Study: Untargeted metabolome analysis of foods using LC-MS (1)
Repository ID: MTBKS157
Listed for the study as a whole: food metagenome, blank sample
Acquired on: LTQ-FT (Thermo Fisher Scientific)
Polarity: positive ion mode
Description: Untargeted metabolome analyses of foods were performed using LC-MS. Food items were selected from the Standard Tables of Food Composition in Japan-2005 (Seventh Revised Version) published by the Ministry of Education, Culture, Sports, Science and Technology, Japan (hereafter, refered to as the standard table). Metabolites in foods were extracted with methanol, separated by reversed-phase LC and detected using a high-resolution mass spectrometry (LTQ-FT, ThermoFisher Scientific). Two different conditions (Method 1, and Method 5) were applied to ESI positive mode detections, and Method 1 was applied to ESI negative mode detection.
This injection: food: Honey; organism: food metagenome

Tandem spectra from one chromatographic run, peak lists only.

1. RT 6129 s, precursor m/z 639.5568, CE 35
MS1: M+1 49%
- 612.5064 100
- 621.7802 97
- 622.6634 82
- 611.5349 43
- 372.3171 36
- 389.1663 33
- 620.9114 20
- 373.2570 17
- 390.2384 17
- 411.9014 16
- 300.0615 14
- 593.5245 13
- 205.1011 13
- 573.5055 12
- 370.3198 8
- 186.9637 7
- 346.4138 7
- 623.5286 6
- 406.7339 6
- 551.3880 6
- 214.7778 5
- 263.0116 5

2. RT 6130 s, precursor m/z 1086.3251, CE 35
- 887.7936 100
- 565.0380 83
- 467.2086 37
- 359.7045 35

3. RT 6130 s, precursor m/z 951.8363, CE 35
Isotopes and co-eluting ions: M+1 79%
- 936.8574 100
- 831.4788 23
- 935.4234 21
- 329.2041 18
- 504.7196 17
- 701.8693 7
- 477.2725 6
- 433.3632 6
- 698.8856 5
- 520.8453 5
- 677.0712 4
- 431.3961 4

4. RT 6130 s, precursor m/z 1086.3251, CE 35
- 503.1919 100
- 1050.9167 74
- 1067.7607 64
- 1007.4739 55
- 799.8295 38
- 1050.0072 33
- 1054.7338 25
- 515.2333 23
- 964.4137 23
- 866.9592 20
- 687.7611 8

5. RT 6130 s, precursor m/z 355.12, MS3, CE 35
- 267.0289 100
- 285.0866 16
- 339.2431 5

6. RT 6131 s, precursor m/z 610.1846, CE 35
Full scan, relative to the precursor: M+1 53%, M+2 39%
- 355.0841 100
- 267.0135 18
- 591.7053 13
- 281.0788 8
- 371.0297 6

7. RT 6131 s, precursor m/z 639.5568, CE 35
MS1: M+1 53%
- 371.3549 100
- 611.4466 41
- 389.1681 40
- 621.4681 23
- 370.3470 18
- 311.1956 16
- 369.1393 15
- 583.3835 14
- 406.3183 13
- 261.1972 11
- 269.2762 10
- 188.9628 10
- 277.2180 10
- 612.0805 10
- 447.2697 9
- 248.9692 7
- 387.4258 5
- 563.0714 4

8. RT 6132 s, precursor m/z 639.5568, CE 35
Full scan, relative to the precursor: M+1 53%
- 622.4448 100
- 612.1470 56
- 389.3171 28
- 591.3653 27
- 390.2476 26
- 621.4009 15
- 372.3245 15
- 369.2299 13
- 321.6754 13
- 371.2252 12
- 481.5018 12
- 426.4670 11
- 374.1708 11
- 545.8266 11
- 595.0494 10
- 187.0675 8
- 565.5845 7
- 189.0833 7
- 532.1313 6
- 623.5710 5
- 296.1882 5
- 203.0457 5

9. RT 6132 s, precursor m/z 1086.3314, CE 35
- 641.5436 100
- 1069.6993 78
- 1050.0844 62
- 909.2922 34
- 355.3453 32
- 697.0447 23
- 1026.1488 16
- 589.5955 13
- 1016.2921 13

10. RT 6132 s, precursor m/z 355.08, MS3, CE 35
- 267.1301 100
- 285.0026 13

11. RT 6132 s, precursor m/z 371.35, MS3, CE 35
- 174.8659 100
- 220.1252 90
- 360.9192 58
- 217.1287 57
- 172.9726 51
- 120.5648 29

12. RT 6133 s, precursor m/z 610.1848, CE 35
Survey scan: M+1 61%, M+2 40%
- 355.1130 100
- 267.0872 16
- 371.0230 10
- 281.1459 6
- 221.1043 5
- 591.3326 5
- 284.8496 5
- 592.5124 4

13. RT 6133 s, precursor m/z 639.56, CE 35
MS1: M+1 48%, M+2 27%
- 621.4684 100
- 389.2715 66
- 371.2278 53
- 369.3856 37
- 611.5815 35
- 590.4260 32
- 441.5114 27
- 255.0591 23
- 563.4661 22
- 219.1201 20
- 425.0170 19
- 361.0822 17
- 201.2203 16
- 406.9067 13
- 614.5275 12
- 412.1893 10
- 249.1721 9
- 373.2085 9
- 602.7152 7
- 357.1826 7
- 258.8947 6
- 387.2729 6

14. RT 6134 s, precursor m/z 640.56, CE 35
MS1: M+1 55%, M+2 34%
- 622.5430 100
- 611.4705 44
- 621.4117 39
- 612.5353 37
- 371.1514 26
- 390.2222 25
- 590.6588 22
- 389.3845 20
- 372.1713 17
- 423.9424 13
- 388.4688 12
- 370.3758 11
- 406.9001 10
- 369.2167 8
- 524.2161 7
- 361.0616 6
- 623.4158 6
- 408.1215 5
- 384.4543 5
- 346.1481 5
- 206.9445 5
- 341.8571 4

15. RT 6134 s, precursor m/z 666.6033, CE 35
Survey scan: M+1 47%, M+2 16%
- 649.5782 100
- 618.1563 16
- 611.5310 14
- 515.7758 12
- 631.6753 10
- 559.1508 9
- 557.2245 8
- 412.9061 7
- 444.2800 7
- 543.9332 7
- 561.5397 7
- 632.4761 6
- 506.5527 6
- 341.2130 6
- 483.3750 6
- 597.3846 5
- 600.6347 5
- 641.1801 5
- 369.1958 5
- 388.3013 5

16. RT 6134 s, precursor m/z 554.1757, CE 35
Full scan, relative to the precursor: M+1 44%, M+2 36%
- 537.3532 100
- 536.5775 36
- 523.4805 31
- 419.1807 25
- 287.1072 15
- 535.6132 13
- 355.1362 8
- 509.7820 8
- 265.2163 8
- 422.1838 7
- 525.5577 7
- 494.2126 7
- 237.2668 6
- 519.3173 6
- 388.1417 5
- 508.9868 5
- 505.4218 5
- 371.0066 5
- 372.1207 4
- 221.0075 4
- 418.2051 4
- 297.1779 4

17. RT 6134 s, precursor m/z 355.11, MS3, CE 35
- 267.0444 100
- 284.8188 10
- 339.2089 5

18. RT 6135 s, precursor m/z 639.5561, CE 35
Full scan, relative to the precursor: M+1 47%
- 621.4861 100
- 611.6404 97
- 389.2056 45
- 371.2190 18
- 205.0197 18
- 369.2422 13
- 406.8865 11
- 188.9907 11
- 315.3608 10
- 600.2033 10
- 304.2626 8
- 373.4559 8
- 411.2889 7
- 471.7322 6
- 425.1846 6
- 262.8662 6
- 312.9840 5
- 215.1079 5
- 387.2032 5
- 249.1363 5
- 538.0099 4
- 593.8245 4

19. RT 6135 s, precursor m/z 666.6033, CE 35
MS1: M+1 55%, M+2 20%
- 649.5675 100
- 553.7794 40
- 552.6277 21
- 639.1083 21
- 261.2358 20
- 606.2610 17
- 457.7635 16
- 539.4539 16
- 609.4698 15
- 573.3578 12
- 611.1098 12
- 635.4702 10
- 232.7524 10
- 399.4115 9
- 371.0800 8
- 413.3579 8
- 425.4980 7
- 462.5488 7
- 278.3174 7
- 486.1841 6
- 549.4810 6
- 225.0266 6

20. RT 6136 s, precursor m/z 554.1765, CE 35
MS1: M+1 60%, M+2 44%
- 537.0134 100
- 535.3990 25
- 499.2524 18
- 523.3339 13
- 486.2009 13
- 287.1569 12
- 347.2231 12
- 340.3412 11
- 227.0962 9
- 517.7452 8
- 393.4807 7
- 497.9157 6
- 507.5535 6
- 331.0015 5
- 457.4103 5
- 434.8538 5
- 426.0908 4
- 418.9951 4
- 504.4128 4
- 315.3808 4

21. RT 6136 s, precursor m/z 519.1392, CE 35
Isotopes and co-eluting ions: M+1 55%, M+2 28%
- 503.2331 100
- 500.2389 68
- 463.4135 64
- 281.1825 33
- 430.9149 17
- 469.0812 16
- 197.1204 16
- 369.2253 15
- 482.5457 15
- 414.9543 14
- 345.7670 12
- 334.9944 10
- 457.7427 8
- 501.3727 8
- 473.7822 8
- 475.4887 7
- 502.2869 6
- 168.9339 5

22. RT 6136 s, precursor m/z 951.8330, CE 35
- 935.8059 100
- 936.5300 20
- 431.0687 16
- 934.9367 12
- 697.6962 11
- 701.2075 10
- 447.1041 9
- 847.5269 8
- 537.4410 8
- 472.4939 8
- 789.8455 8
- 683.4647 6
- 420.7820 5
- 890.0974 5
- 465.3291 5
- 449.0975 5
- 461.3862 5

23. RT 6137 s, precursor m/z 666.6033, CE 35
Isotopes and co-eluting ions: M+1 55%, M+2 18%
- 649.4920 100
- 327.1920 45
- 648.3709 44
- 620.5694 40
- 635.8000 37
- 610.4274 34
- 285.2534 33
- 624.2092 29
- 482.9182 28
- 512.3185 23
- 493.5870 23
- 395.7589 20
- 221.9045 16
- 596.2839 15
- 323.3266 15
- 606.5228 12

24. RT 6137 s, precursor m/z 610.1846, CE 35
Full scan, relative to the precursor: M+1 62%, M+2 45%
- 355.1745 100
- 356.0602 60
- 267.0364 12
- 592.5634 12
- 281.0493 8
- 593.9637 5

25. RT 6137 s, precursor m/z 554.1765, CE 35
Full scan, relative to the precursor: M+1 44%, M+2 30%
- 536.8445 100
- 537.4691 80
- 523.3374 39
- 535.5782 30
- 419.1923 22
- 439.3581 22
- 257.2555 16
- 345.0235 16
- 409.3743 15
- 287.0405 11
- 174.9041 11
- 254.0591 11
- 371.1353 10
- 480.4321 10
- 423.4983 9
- 400.0536 8
- 508.3852 8
- 486.5067 8
- 263.3009 8
- 318.0782 7
- 448.7684 6
- 451.4817 5

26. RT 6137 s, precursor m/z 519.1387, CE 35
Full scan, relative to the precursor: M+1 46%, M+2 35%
- 502.9034 100
- 389.7725 20
- 500.4966 19
- 251.1319 18
- 463.4200 18
- 501.5451 10
- 193.1358 8
- 452.5281 6
- 238.2102 6
- 283.0400 5
- 280.8979 4

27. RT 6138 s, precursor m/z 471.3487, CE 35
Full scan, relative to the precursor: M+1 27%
- 453.3858 100
- 435.3831 52
- 425.4862 12
- 339.2580 8
- 417.3363 6
- 450.0819 4
- 327.7478 4
- 400.9405 4

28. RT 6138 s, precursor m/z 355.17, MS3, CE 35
- 267.0972 100
- 284.8955 10
- 268.0758 7
- 338.8730 5

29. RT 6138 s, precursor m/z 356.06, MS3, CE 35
- 268.0708 100
- 267.1414 70
- 284.7194 11
- 286.1964 6

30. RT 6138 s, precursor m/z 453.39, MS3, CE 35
- 197.2935 100
- 406.9831 74
- 174.5058 67
- 383.3650 48
- 287.2578 47
- 329.3055 41
- 215.1387 40
- 417.1769 35
- 379.3172 33
- 371.0898 30
- 321.6291 22
- 435.3965 17
